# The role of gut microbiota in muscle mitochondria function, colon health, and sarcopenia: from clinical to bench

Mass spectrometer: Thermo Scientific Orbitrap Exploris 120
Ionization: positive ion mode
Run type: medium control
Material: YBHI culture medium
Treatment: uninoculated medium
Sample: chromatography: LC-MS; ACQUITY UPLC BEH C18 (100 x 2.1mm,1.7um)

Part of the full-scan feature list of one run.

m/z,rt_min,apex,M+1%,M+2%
467.2,3.92,3.4e5,-,-
225.1,3.92,3.4e5,-,-
496.2,3.92,3.2e5,-,-
1062.5,3.92,2.8e5,-,-
729.7,3.92,2.7e5,-,-
738.3,3.92,2.5e5,-,-
259.6,3.93,3.5e6,-,-
907.5,3.93,3.0e6,45,-
450.3,3.93,2.1e6,-,-
523.2,3.93,2.1e6,-,-
484.2,3.93,1.8e6,-,-
648.3,3.93,1.8e6,-,-
519.3,3.93,1.1e6,-,-
666.8,3.93,8.7e5,-,-
359.2,3.93,7.6e5,-,-
574.3,3.93,7.3e5,-,-
311.1,3.93,7.1e5,-,-
514.3,3.93,5.5e5,-,-
674.3,3.93,4.4e5,-,-
442.3,3.93,4.0e5,-,-
273.1,3.93,3.4e5,-,-
742.4,3.94,2.2e6,32,-
472.3,3.94,2.0e6,-,-
729.3,3.94,1.8e6,26,-
612.1,3.94,1.7e6,-,-
661.4,3.94,1.5e6,38,-
661.9,3.94,1.1e6,-,-
890.4,3.94,1.0e6,41,-
559.3,3.94,8.9e5,-,-
1005.0,3.94,8.8e5,-,-
722.3,3.94,7.8e5,-,-
573.3,3.94,7.6e5,-,-
493.2,3.94,6.8e5,-,-
667.3,3.94,6.0e5,-,-
443.2,3.94,5.8e5,-,-
800.4,3.94,5.2e5,-,-
627.4,3.94,5.2e5,-,-
915.0,3.94,4.2e5,-,-
681.3,3.94,3.9e5,-,-
804.4,3.94,3.4e5,-,-
555.2,3.94,2.9e5,-,-
106.0,3.94,2.8e5,-,-
517.3,3.95,2.1e6,-,-
346.2,3.95,1.5e6,-,-
671.4,3.95,1.2e6,44,24
618.2,3.95,1.1e6,31,-
180.1,3.95,8.9e5,-,-
882.4,3.95,8.7e5,-,-
762.4,3.95,7.8e5,-,-
656.3,3.95,7.2e5,-,-
178.1,3.95,7.0e5,-,-
1004.5,3.95,6.1e5,98,-
768.4,3.95,5.7e5,-,-
756.4,3.95,5.5e5,-,-
281.1,3.95,4.3e5,-,-
915.5,3.95,4.3e5,-,-
314.2,3.95,4.1e5,-,-
636.3,3.95,3.7e5,-,-
755.9,3.95,3.6e5,-,-
126.1,3.95,3.3e5,-,-
734.3,3.95,3.2e5,-,-
424.2,3.95,3.2e5,-,-
796.4,3.95,2.8e5,-,-
604.9,3.95,2.7e5,-,-
730.9,3.95,2.5e5,-,-
580.3,3.96,3.5e6,-,-
243.1,3.96,1.3e6,-,-
476.2,3.96,1.3e6,-,-
515.3,3.96,1.2e6,-,-
652.1,3.96,8.6e5,-,-
356.2,3.96,8.0e5,-,-
169.1,3.96,6.7e5,-,-
454.3,3.96,6.7e5,-,-
632.3,3.96,6.2e5,-,-
697.4,3.96,6.1e5,-,-
802.4,3.96,6.0e5,43,-
597.8,3.96,5.7e5,-,-
644.3,3.96,4.5e5,57,-
429.2,3.96,4.1e5,-,-
240.1,3.96,2.8e5,-,-
440.2,3.98,1.7e6,-,-
295.1,3.98,1.7e6,-,-
626.4,3.98,1.6e6,-,-
274.1,3.98,1.6e6,-,-
704.3,3.98,1.3e6,45,-
241.1,3.98,1.3e6,-,-
504.3,3.98,1.0e6,-,-
722.8,3.98,8.0e5,38,-
676.3,3.98,7.6e5,-,-
232.1,3.98,6.7e5,-,-
723.3,3.98,6.1e5,-,-
977.5,3.98,6.0e5,-,-
334.2,3.98,5.9e5,-,-
312.1,3.98,5.1e5,-,-
301.2,3.98,4.9e5,-,-
676.9,3.98,4.5e5,-,-
685.7,3.98,4.2e5,-,-
685.0,3.98,3.9e5,-,-
634.3,3.98,3.2e5,-,-
695.7,3.98,2.8e5,-,-
590.2,3.99,3.7e6,-,-
187.1,3.99,1.8e6,-,-
700.3,3.99,1.7e6,-,-
910.4,3.99,1.6e6,54,21
660.3,3.99,1.1e6,-,-
635.3,3.99,1.0e6,-,-
306.1,3.99,9.4e5,-,-
556.3,3.99,7.0e5,-,-
629.3,3.99,5.8e5,-,-
511.2,3.99,5.7e5,-,-
731.4,3.99,4.5e5,-,-
735.3,3.99,4.4e5,-,-
329.0,3.99,3.9e5,-,-
740.3,3.99,3.6e5,-,-
586.3,3.99,3.5e5,-,-
76.7,3.99,3.3e5,-,-
227.1,4.00,2.9e6,12,-
596.4,4.00,2.6e6,-,-
266.1,4.00,1.2e6,-,-
604.3,4.00,1.2e6,-,-
298.1,4.00,1.1e6,-,-
556.3,4.00,9.5e5,-,-
461.2,4.00,5.0e5,-,-
829.4,4.00,4.8e5,-,-
654.3,4.00,4.7e5,-,-
927.5,4.00,2.7e5,70,-
171.1,4.00,2.7e5,-,-
271.1,4.01,3.9e6,-,-
408.2,4.01,3.1e6,-,-
422.2,4.01,2.6e6,-,-
684.8,4.01,1.7e6,31,-
757.4,4.01,1.6e6,39,-
551.3,4.01,1.4e6,-,-
512.2,4.01,1.3e6,-,-
685.3,4.01,1.2e6,-,-
316.2,4.01,1.0e6,-,-
649.3,4.01,9.1e5,39,-
572.3,4.01,7.8e5,-,-
619.4,4.01,7.3e5,51,-
494.3,4.01,6.7e5,36,-
479.3,4.01,6.4e5,-,-
1051.0,4.01,5.6e5,-,-
393.2,4.01,4.9e5,-,-
790.4,4.01,4.7e5,-,-
70.1,4.01,4.1e5,-,-
619.9,4.01,3.6e5,-,-
838.4,4.01,3.5e5,73,-
768.9,4.01,3.1e5,-,-
677.3,4.01,3.0e5,-,-
699.8,4.01,2.9e5,-,-
257.1,4.01,2.5e5,-,-
205.1,4.02,3.9e6,-,-
397.3,4.02,2.3e6,22,-
217.1,4.02,1.1e6,-,-
325.0,4.02,9.1e5,-,-
675.3,4.02,6.0e5,-,-
458.3,4.02,5.7e5,-,-
1050.5,4.02,4.0e5,90,-
776.4,4.02,2.7e5,-,-
779.4,4.02,2.4e5,56,-
669.8,4.03,3.2e6,-,-
199.1,4.03,2.7e6,-,-
221.1,4.03,2.3e6,-,-
878.4,4.03,1.2e6,45,-
448.3,4.03,1.2e6,-,-
791.4,4.03,6.2e5,49,-
434.2,4.03,4.7e5,-,-
815.4,4.03,4.4e5,-,-
699.4,4.03,4.0e5,-,-
801.4,4.03,3.9e5,-,-
403.2,4.04,3.1e6,23,-
374.2,4.04,2.8e6,-,-
345.2,4.04,1.7e6,-,-
289.2,4.04,1.4e6,-,-
559.2,4.04,1.3e6,-,-
473.2,4.04,9.5e5,-,-
726.3,4.04,5.4e5,-,-
398.2,4.04,4.9e5,-,-
680.3,4.04,3.9e5,-,-
777.4,4.04,2.4e5,-,-
361.2,4.05,3.9e6,-,-
275.1,4.05,3.5e6,-,-
587.3,4.05,3.1e6,29,-
414.2,4.05,2.9e6,-,-
454.3,4.05,2.8e6,24,-
587.8,4.05,1.8e6,-,-
585.2,4.05,1.8e6,-,-
456.2,4.05,1.5e6,-,-
414.7,4.05,1.4e6,-,-
444.2,4.05,1.3e6,-,-
1151.6,4.05,1.1e6,65,24
558.3,4.05,1.1e6,-,-
211.1,4.05,9.6e5,-,-
557.3,4.05,9.1e5,-,-
457.3,4.05,8.7e5,-,-
358.2,4.05,7.5e5,-,-
227.7,4.05,6.6e5,-,-
302.1,4.05,5.9e5,-,-
480.2,4.05,4.0e5,-,-
827.4,4.05,3.9e5,-,-
